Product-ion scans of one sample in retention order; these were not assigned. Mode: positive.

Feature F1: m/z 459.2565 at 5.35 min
strong (>30%): 459.2579
medium (5-30%): 109.0953 219.1351 249.0948 250.8045 259.0757 270.7812 274.0919 331.2250 373.1337

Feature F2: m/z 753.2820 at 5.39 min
strong (>30%): 437.0970 695.3209 696.3196 697.3364 713.3011
medium (5-30%): 184.0702 242.1876 321.0497 339.0488 698.3361

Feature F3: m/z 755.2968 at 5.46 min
strong (>30%): 695.3293 697.3364 698.3448
medium (5-30%): 279.0439 391.2577 455.1008 459.2466 696.3304 699.3418 713.2961

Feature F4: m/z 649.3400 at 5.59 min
strong (>30%): 649.3377
medium (5-30%): 211.1981 285.2399 487.2896 547.2388 559.2329
weak (<5%): 158.9990 287.2537 488.2932 528.4133

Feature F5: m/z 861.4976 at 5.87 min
strong (>30%): 535.2871 536.2894
medium (5-30%): 535.3712 537.2936 564.3032
weak (<5%): 173.1342 184.0758 476.2737 516.6950 685.3645

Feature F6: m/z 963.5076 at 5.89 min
strong (>30%): 963.5087
medium (5-30%): 109.0597 167.1012 329.2242 411.2703 430.2942 540.2944 563.3821 582.4015 583.4021

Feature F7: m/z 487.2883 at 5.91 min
strong (>30%): 487.2864
medium (5-30%): 104.1031 132.1020 235.2039
weak (<5%): 109.1004 116.1062 137.1350 149.1332 161.1345 419.2881

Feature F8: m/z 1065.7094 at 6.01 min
strong (>30%): 526.3260 562.3722 563.3747
medium (5-30%): 104.1040 377.2668 487.2873 527.3228 564.3854 585.3693 1065.7145

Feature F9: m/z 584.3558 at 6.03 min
strong (>30%): 525.2778 526.2868
medium (5-30%): 93.0687 156.0324 169.9705 206.1185 315.1691 426.2644 481.2527 526.3315

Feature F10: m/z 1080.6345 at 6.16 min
strong (>30%): 566.3203 568.3439 590.3200 591.3284
medium (5-30%): 104.1059 507.2433 513.2990 538.3054 567.3220 569.3412

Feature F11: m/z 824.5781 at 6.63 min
strong (>30%): 504.3426
medium (5-30%): 104.1052 443.2647 445.2705 446.2698 502.3324 505.3472 506.3494
weak (<5%): 250.1184 504.4263

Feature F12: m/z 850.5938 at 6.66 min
strong (>30%): 104.1046 445.2693 504.3420 505.3422
medium (5-30%): 163.1136 350.2339 446.2807 502.3449 507.7414 562.3139

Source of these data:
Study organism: Porites
Instrument: maXis
Run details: method: maXis QTOF
Dataset: Coral Interface Metabolomics
